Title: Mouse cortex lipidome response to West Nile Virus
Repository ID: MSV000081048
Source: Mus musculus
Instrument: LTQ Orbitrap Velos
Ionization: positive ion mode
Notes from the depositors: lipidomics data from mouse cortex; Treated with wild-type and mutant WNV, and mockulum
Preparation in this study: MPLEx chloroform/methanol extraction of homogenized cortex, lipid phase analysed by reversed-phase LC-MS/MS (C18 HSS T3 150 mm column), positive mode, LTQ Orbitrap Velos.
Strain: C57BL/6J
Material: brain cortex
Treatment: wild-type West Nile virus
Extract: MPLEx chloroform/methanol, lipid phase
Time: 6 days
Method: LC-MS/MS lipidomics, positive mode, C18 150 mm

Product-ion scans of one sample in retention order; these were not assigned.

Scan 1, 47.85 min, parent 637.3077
#mass/charge | RA
327.276 | 0.16
370.970 | 1.00
581.253 | 0.80

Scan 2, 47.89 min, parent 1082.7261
#mass/charge | RA
343.276 | 0.13
360.197 | 0.15
362.286 | 0.12
378.305 | 0.30
395.674 | 0.12
430.086 | 0.12
457.293 | 0.13
458.261 | 1.00
459.177 | 0.32
460.285 | 0.13
484.148 | 0.35
488.967 | 0.11
614.271 | 0.25
632.710 | 0.15
650.550 | 0.43
722.507 | 0.15
894.730 | 0.12
916.626 | 0.18
984.571 | 0.15
1038.134 | 0.23
1046.033 | 0.12
1064.831 | 0.73

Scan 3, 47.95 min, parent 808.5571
#mass/charge | RA
183.994 | 0.30
185.094 | 0.06
208.075 | 0.21
510.322 | 0.05
590.567 | 0.05
601.622 | 0.09
623.563 | 1.00
667.580 | 0.19
671.670 | 0.05
710.535 | 0.14
721.589 | 0.31
790.677 | 0.08

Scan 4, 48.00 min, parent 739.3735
#mass/charge | RA
211.174 | 0.31
265.247 | 0.40
285.178 | 0.10
303.294 | 0.22
321.142 | 0.14
426.147 | 0.20
457.384 | 0.11
458.272 | 0.15
474.530 | 0.15
475.416 | 0.44
477.402 | 0.14
557.205 | 0.21
577.611 | 0.24
603.484 | 0.17
604.539 | 0.10
627.477 | 0.31
640.634 | 0.36
678.615 | 0.35
680.686 | 0.24
681.614 | 0.21
720.456 | 0.28
721.697 | 1.00

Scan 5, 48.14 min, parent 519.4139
#mass/charge | RA
211.092 | 0.09
252.304 | 0.86
258.188 | 0.07
281.111 | 0.13
297.310 | 0.10
327.350 | 0.08
380.199 | 0.08
391.302 | 0.14
419.479 | 0.15
429.189 | 0.10
433.319 | 0.07
459.430 | 0.17
473.695 | 0.25
474.443 | 0.42
475.136 | 0.16
482.000 | 0.08
483.567 | 0.23
491.813 | 0.20
501.520 | 1.00
502.515 | 0.34
503.192 | 0.09
511.478 | 0.18

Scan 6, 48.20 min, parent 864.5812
#mass/charge | RA
184.015 | 0.30
258.039 | 0.31
406.197 | 0.08
438.197 | 0.12
544.644 | 0.06
552.327 | 0.11
607.488 | 0.23
650.519 | 0.07
651.342 | 0.08
679.550 | 0.63
681.369 | 0.41
682.358 | 0.07
763.536 | 0.15
766.740 | 0.11
777.512 | 0.11
779.453 | 0.18
784.492 | 1.00
804.671 | 0.10
805.453 | 0.15
808.462 | 0.07
835.866 | 0.11
846.666 | 0.26

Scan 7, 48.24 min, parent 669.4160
#mass/charge | RA
225.075 | 0.40
392.289 | 0.73
422.457 | 0.59
502.121 | 0.41
593.527 | 0.52
605.997 | 1.00
613.450 | 0.29

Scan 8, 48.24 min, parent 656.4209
#mass/charge | RA
443.177 | 0.05
499.239 | 1.00
555.302 | 0.71
611.364 | 0.17

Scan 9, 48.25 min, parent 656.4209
#mass/charge | RA
611.429 | 1.00
613.024 | 0.08

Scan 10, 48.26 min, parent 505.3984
#mass/charge | RA
253.184 | 0.31
281.031 | 0.28
283.066 | 0.60
305.340 | 0.09
407.655 | 0.23
412.105 | 0.07
415.199 | 0.15
447.472 | 0.10
487.503 | 1.00
488.395 | 0.15

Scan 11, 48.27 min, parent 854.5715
#mass/charge | RA
183.974 | 0.25
558.274 | 0.02
614.036 | 0.02
671.580 | 0.04
733.746 | 0.02
756.503 | 0.03
767.448 | 0.41
768.514 | 0.06
794.552 | 0.02
795.562 | 0.22
818.538 | 0.02
836.559 | 0.07
837.530 | 0.04
854.562 | 1.00

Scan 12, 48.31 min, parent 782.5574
#mass/charge | RA
183.961 | 1.00
184.984 | 0.26
185.963 | 0.13

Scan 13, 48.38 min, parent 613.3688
#mass/charge | RA
444.180 | 0.08
445.183 | 0.10
499.239 | 0.05
500.243 | 0.47
501.245 | 1.00
556.306 | 0.05
557.308 | 0.25

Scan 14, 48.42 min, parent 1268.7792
#mass/charge | RA
392.355 | 0.23
578.401 | 0.41
600.314 | 0.28
639.074 | 0.18
645.591 | 0.19
802.740 | 0.35
856.650 | 0.21
882.401 | 0.40
925.785 | 0.34
996.572 | 0.22
1005.499 | 0.18
1022.830 | 0.48
1028.825 | 0.31
1049.472 | 0.22
1051.993 | 0.16
1081.745 | 0.24
1105.053 | 0.24
1164.814 | 0.22
1165.718 | 0.19
1220.273 | 0.21
1250.882 | 1.00
1268.792 | 0.68

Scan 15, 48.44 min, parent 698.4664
#mass/charge | RA
90.938 | 0.04
132.823 | 0.04
149.046 | 0.08
178.046 | 0.05
183.231 | 0.04
221.084 | 0.11
225.043 | 0.09
247.935 | 0.04
285.242 | 0.06
366.126 | 0.04
425.713 | 0.05
440.086 | 0.05
469.277 | 0.48
470.280 | 0.11
488.842 | 0.05
499.240 | 1.00
528.182 | 0.05
535.055 | 0.06
555.301 | 0.50
557.410 | 0.05
611.368 | 0.07
678.395 | 0.05

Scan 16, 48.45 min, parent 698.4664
#mass/charge | RA
327.095 | 0.05
385.410 | 0.04
387.330 | 0.04
415.301 | 0.07
417.325 | 0.05
469.278 | 0.22
470.292 | 0.07
498.481 | 0.10
574.615 | 0.08
578.521 | 0.09
583.825 | 0.04
600.649 | 0.31
611.403 | 1.00
642.412 | 0.07
653.268 | 0.12
680.799 | 0.22
681.510 | 0.16

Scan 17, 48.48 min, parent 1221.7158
#mass/charge | RA
499.310 | 0.31
551.845 | 0.04
555.301 | 0.36
572.164 | 0.05
599.478 | 0.06
611.314 | 1.00
737.676 | 0.04
914.861 | 0.55
930.743 | 0.28
962.672 | 0.05
1203.094 | 0.09
1203.734 | 0.07

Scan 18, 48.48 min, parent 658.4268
#mass/charge | RA
444.181 | 0.05
445.182 | 0.06
499.239 | 0.10
500.243 | 0.63
501.245 | 1.00
556.305 | 0.20
557.308 | 0.63
613.370 | 0.11

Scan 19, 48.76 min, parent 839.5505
#mass/charge | RA
652.657 | 0.34
653.574 | 0.21
654.635 | 1.00
697.415 | 0.06
698.611 | 0.38
741.665 | 0.25

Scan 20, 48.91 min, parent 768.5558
#mass/charge | RA
184.067 | 1.00
438.927 | 0.05
492.456 | 0.07
498.355 | 0.07
544.229 | 0.08
598.548 | 0.09
604.292 | 0.05
625.835 | 0.08
627.315 | 0.07
670.523 | 0.10
711.309 | 0.04

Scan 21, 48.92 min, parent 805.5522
#mass/charge | RA
146.982 | 0.11
184.073 | 1.00
185.077 | 0.12
622.489 | 0.09

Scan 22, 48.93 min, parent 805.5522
#mass/charge | RA
184.044 | 0.36
229.238 | 0.32
383.405 | 0.33
539.375 | 0.38
543.460 | 0.28
545.394 | 0.32
622.424 | 0.85
624.731 | 0.26
625.862 | 0.23
631.489 | 0.17
643.417 | 0.19
644.281 | 0.13
650.713 | 0.12
651.513 | 0.45
652.761 | 0.70
664.696 | 0.18
707.642 | 0.71
745.371 | 0.42
746.524 | 0.51
775.070 | 0.12
787.352 | 0.09
805.547 | 1.00

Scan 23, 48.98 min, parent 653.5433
#mass/charge | RA
145.093 | 0.11
155.024 | 0.10
157.006 | 0.11
159.078 | 0.09
169.000 | 0.15
170.007 | 0.09
171.052 | 0.13
182.088 | 0.09
183.151 | 0.10
185.133 | 0.12
199.130 | 0.11
201.103 | 0.11
211.053 | 0.10
213.099 | 0.09
240.165 | 0.09
267.185 | 0.09
268.233 | 0.09
341.272 | 0.58
342.284 | 1.00
343.296 | 0.63
368.238 | 0.22
369.248 | 0.11

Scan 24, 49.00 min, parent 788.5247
#mass/charge | RA
293.179 | 0.05
311.246 | 0.15
341.287 | 0.07
367.343 | 0.10
448.266 | 0.05
460.258 | 0.05
504.265 | 0.06
522.338 | 0.09
647.504 | 1.00
651.521 | 0.69
690.558 | 0.55
732.358 | 0.07

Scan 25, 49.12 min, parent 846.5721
#mass/charge | RA
581.374 | 0.05
651.565 | 1.00
663.688 | 0.07
684.661 | 0.04
748.377 | 0.05
791.599 | 0.05
802.613 | 0.04
828.595 | 0.04

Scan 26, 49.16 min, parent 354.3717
#mass/charge | RA
123.495 | 0.33
308.381 | 1.00
336.494 | 0.93

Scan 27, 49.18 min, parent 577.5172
#mass/charge | RA
123.067 | 0.02
135.080 | 0.03
137.091 | 0.02
149.099 | 0.03
151.125 | 0.03
165.101 | 0.03
221.214 | 0.02
239.179 | 0.23
247.198 | 0.11
265.198 | 0.46
303.289 | 0.02
321.254 | 0.16
503.572 | 0.08
577.512 | 1.00

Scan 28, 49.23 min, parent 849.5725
#mass/charge | RA
184.044 | 1.00
293.244 | 0.10
340.199 | 0.12
520.267 | 0.12
524.501 | 0.24
525.516 | 0.20
544.504 | 0.26
573.190 | 0.10
578.653 | 0.80
583.270 | 0.16
646.440 | 0.11
649.684 | 0.20
651.697 | 0.57
667.572 | 0.60
683.319 | 0.15
706.605 | 0.19
750.597 | 0.12
751.573 | 0.76
752.542 | 0.20
789.515 | 0.14
804.413 | 0.22
831.695 | 0.72

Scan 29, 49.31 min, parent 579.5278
#mass/charge | RA
123.065 | 0.43
135.106 | 0.28
136.091 | 0.17
221.208 | 0.27
238.234 | 0.08
240.281 | 0.18
241.253 | 0.53
265.271 | 0.67
266.234 | 1.00
267.258 | 0.60
297.238 | 0.08
304.179 | 0.16
321.326 | 0.38
322.226 | 0.78
323.375 | 0.40
330.111 | 0.15
423.319 | 0.09
460.557 | 0.10
488.188 | 0.09
504.853 | 0.90
544.688 | 0.23
561.596 | 0.58

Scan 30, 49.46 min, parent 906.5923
#mass/charge | RA
184.093 | 0.79
281.276 | 0.10
330.194 | 0.21
340.967 | 0.20
355.146 | 0.24
409.834 | 0.09
429.029 | 0.84
586.571 | 0.17
627.589 | 0.15
628.720 | 0.13
629.724 | 0.31
651.552 | 0.37
679.792 | 0.13
686.553 | 0.21
721.520 | 0.77
819.402 | 0.66
828.826 | 0.16
846.444 | 0.26
848.416 | 0.55
872.598 | 0.21
888.488 | 0.25
889.601 | 1.00

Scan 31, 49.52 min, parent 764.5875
#mass/charge | RA
184.081 | 0.56
321.386 | 0.14
341.296 | 0.09
405.386 | 0.07
477.289 | 0.11
577.581 | 0.19
578.529 | 0.15
579.714 | 0.75
592.961 | 0.12
623.535 | 1.00
666.574 | 0.53
688.970 | 0.05
704.230 | 0.05
706.537 | 0.11
708.399 | 0.22
722.398 | 0.08
746.669 | 0.49

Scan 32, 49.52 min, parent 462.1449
#mass/charge | RA
95.085 | 0.07
124.036 | 0.05
137.997 | 0.06
149.045 | 0.26
184.073 | 0.10
191.138 | 0.05
214.749 | 0.05
277.867 | 0.05
341.016 | 0.26
342.017 | 0.73
359.027 | 0.30
360.028 | 1.00
430.089 | 0.31

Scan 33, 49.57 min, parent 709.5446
#mass/charge | RA
184.073 | 1.00
185.077 | 0.36
186.078 | 0.28

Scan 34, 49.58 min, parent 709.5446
#mass/charge | RA
184.011 | 1.00
184.989 | 0.44
186.000 | 0.34
187.071 | 0.04

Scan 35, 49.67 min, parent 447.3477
#mass/charge | RA
289.205 | 0.68
429.670 | 0.13
430.460 | 0.23
431.160 | 1.00

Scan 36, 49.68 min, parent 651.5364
#mass/charge | RA
141.040 | 0.06
143.040 | 0.06
145.063 | 0.06
157.077 | 0.08
169.036 | 0.10
171.077 | 0.09
173.100 | 0.07
183.069 | 0.09
185.077 | 0.08
197.059 | 0.08
199.107 | 0.07
201.110 | 0.08
211.102 | 0.09
213.099 | 0.07
223.100 | 0.07
225.126 | 0.06
239.215 | 0.06
267.219 | 0.11
293.187 | 0.08
341.291 | 1.00
367.251 | 0.16
651.542 | 0.23

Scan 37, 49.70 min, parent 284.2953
#mass/charge | RA
102.040 | 0.04
151.134 | 0.04
247.228 | 0.06
248.294 | 0.14
249.279 | 0.41
266.272 | 0.18
267.314 | 1.00

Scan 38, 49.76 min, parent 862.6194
#mass/charge | RA
520.608 | 0.21
677.628 | 0.39
844.525 | 1.00

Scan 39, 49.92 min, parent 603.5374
#mass/charge | RA
132.986 | 0.14
135.181 | 0.14
137.058 | 0.12
147.125 | 0.10
149.036 | 0.23
151.121 | 0.13
163.076 | 0.10
171.040 | 0.11
175.170 | 0.19
193.158 | 0.09
213.019 | 0.10
233.234 | 0.13
245.244 | 0.23
247.174 | 0.22
249.216 | 0.12
263.323 | 0.28
265.117 | 1.00
267.265 | 0.29
269.198 | 0.14
319.158 | 0.68
321.242 | 0.25
529.656 | 0.34

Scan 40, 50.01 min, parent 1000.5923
#mass/charge | RA
294.252 | 0.05
348.210 | 0.17
349.209 | 0.16
375.146 | 0.10
386.278 | 0.05
418.481 | 0.05
610.131 | 0.11
615.428 | 0.06
616.487 | 0.15
627.721 | 0.04
628.546 | 0.05
651.658 | 0.06
653.610 | 0.05
665.420 | 0.04
774.517 | 0.05
806.558 | 1.00
815.859 | 0.07
937.549 | 0.05
942.820 | 0.18
968.836 | 0.06
981.887 | 0.07
982.807 | 0.56

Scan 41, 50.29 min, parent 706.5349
#mass/charge | RA
184.031 | 1.00
284.042 | 0.04
511.045 | 0.04

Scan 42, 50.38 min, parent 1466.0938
#mass/charge | RA
732.595 | 0.82
733.578 | 1.00
734.573 | 0.30
746.604 | 0.12
747.619 | 0.19
748.691 | 0.05
915.628 | 0.06
916.618 | 0.08

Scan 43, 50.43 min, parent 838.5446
#mass/charge | RA
651.557 | 0.10
652.594 | 0.18
653.582 | 1.00
697.548 | 0.13

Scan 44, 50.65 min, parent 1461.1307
#mass/charge | RA
729.594 | 0.55
730.667 | 0.04
732.544 | 0.74
746.511 | 0.08
915.536 | 1.00

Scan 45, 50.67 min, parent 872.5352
#mass/charge | RA
102.055 | 0.05
120.966 | 0.45
124.037 | 0.17
222.014 | 1.00
673.516 | 0.08

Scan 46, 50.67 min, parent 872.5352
#mass/charge | RA
221.954 | 0.71
262.279 | 0.05
263.298 | 0.07
528.428 | 0.06
530.582 | 0.17
547.237 | 0.18
548.544 | 0.21
651.704 | 0.15
673.668 | 0.56
674.514 | 0.16
771.582 | 1.00
772.439 | 0.14
829.195 | 0.04
840.601 | 0.05
854.495 | 0.08

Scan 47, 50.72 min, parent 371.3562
#mass/charge | RA
122.133 | 0.35
133.023 | 0.26
149.071 | 0.33
163.000 | 0.25
176.170 | 0.55
180.195 | 0.22
190.152 | 0.74
202.095 | 0.56
204.165 | 0.75
221.129 | 0.58
231.194 | 0.48
234.172 | 0.32
244.135 | 1.00
258.181 | 0.65
259.312 | 0.46
261.207 | 0.53
274.297 | 0.60
275.248 | 0.78
281.973 | 0.24
288.185 | 0.43
301.280 | 0.89
329.000 | 0.38

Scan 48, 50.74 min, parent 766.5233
#mass/charge | RA
184.089 | 0.30
328.117 | 0.05
463.360 | 0.26
483.232 | 0.04
484.701 | 0.10
500.266 | 0.20
576.455 | 0.20
585.798 | 0.14
623.028 | 0.15
625.640 | 1.00
659.483 | 0.06
668.697 | 0.47
677.239 | 0.09
686.419 | 0.19
722.734 | 0.24
723.676 | 0.29
724.544 | 0.12
738.591 | 0.23
739.800 | 0.32
748.540 | 0.90
751.605 | 0.12

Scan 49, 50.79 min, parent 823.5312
#mass/charge | RA
195.003 | 1.00
196.006 | 0.14
197.007 | 0.11
629.540 | 0.08
651.522 | 0.23

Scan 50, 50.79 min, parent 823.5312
#mass/charge | RA
624.537 | 0.05
629.622 | 0.06
649.605 | 0.12
650.524 | 0.15
651.523 | 1.00

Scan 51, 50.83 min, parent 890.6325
#mass/charge | RA
672.214 | 0.08
691.571 | 0.06
705.595 | 0.11
706.577 | 0.06
707.464 | 1.00
789.602 | 0.08
830.514 | 0.06
831.373 | 0.38
872.460 | 0.13

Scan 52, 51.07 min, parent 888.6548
#mass/charge | RA
251.047 | 0.25
291.324 | 0.12
533.153 | 0.13
652.572 | 0.07
703.547 | 0.11
705.431 | 0.46
706.536 | 1.00
770.088 | 0.07
788.447 | 0.11
790.675 | 0.11
807.215 | 0.10
809.072 | 0.18
814.564 | 0.13
825.843 | 0.16
829.519 | 0.53
831.555 | 0.36
844.606 | 0.17
854.439 | 0.11
870.615 | 0.27
872.808 | 0.43

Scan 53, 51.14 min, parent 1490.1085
#mass/charge | RA
549.580 | 0.11
707.739 | 0.10
731.797 | 0.07
732.645 | 1.00
758.438 | 0.38
759.637 | 0.17
772.773 | 0.12
773.815 | 0.24
783.798 | 0.10
843.853 | 0.09
854.636 | 0.18
965.733 | 0.10
1167.567 | 0.15
1431.097 | 0.08

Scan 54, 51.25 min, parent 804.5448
#mass/charge | RA
183.993 | 0.36
622.534 | 0.05
623.566 | 0.14
746.544 | 0.15
747.490 | 1.00

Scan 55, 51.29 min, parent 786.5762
#mass/charge | RA
125.000 | 0.08
184.073 | 1.00
185.077 | 0.42
186.077 | 0.41
187.081 | 0.08

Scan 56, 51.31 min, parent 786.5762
#mass/charge | RA
183.966 | 1.00
184.958 | 0.45
186.054 | 0.74
187.085 | 0.16
544.702 | 0.05
645.568 | 0.08

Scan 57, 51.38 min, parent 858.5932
#mass/charge | RA
184.046 | 1.00
207.967 | 0.09
402.309 | 0.09
496.202 | 0.04
651.563 | 0.12
673.623 | 0.72
760.644 | 0.24
771.634 | 0.34

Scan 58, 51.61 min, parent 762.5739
#mass/charge | RA
184.073 | 1.00
185.077 | 0.39
186.077 | 0.43
187.081 | 0.10

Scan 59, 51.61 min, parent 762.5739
#mass/charge | RA
184.001 | 1.00
185.072 | 0.62
185.968 | 0.42
186.927 | 0.15
498.453 | 0.06
500.447 | 0.06
577.581 | 0.14
621.823 | 0.07
651.749 | 0.05

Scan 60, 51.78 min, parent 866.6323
#mass/charge | RA
184.020 | 0.17
683.398 | 0.70
684.786 | 0.04
806.731 | 0.23
807.419 | 1.00
823.335 | 0.04
848.877 | 0.09

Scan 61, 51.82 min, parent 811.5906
#mass/charge | RA
184.073 | 1.00
185.077 | 0.30
186.077 | 0.22

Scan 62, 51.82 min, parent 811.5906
#mass/charge | RA
183.980 | 1.00
184.989 | 0.45
185.978 | 0.29
713.565 | 0.17

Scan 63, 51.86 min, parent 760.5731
#mass/charge | RA
183.998 | 1.00
184.989 | 0.31
186.056 | 0.14
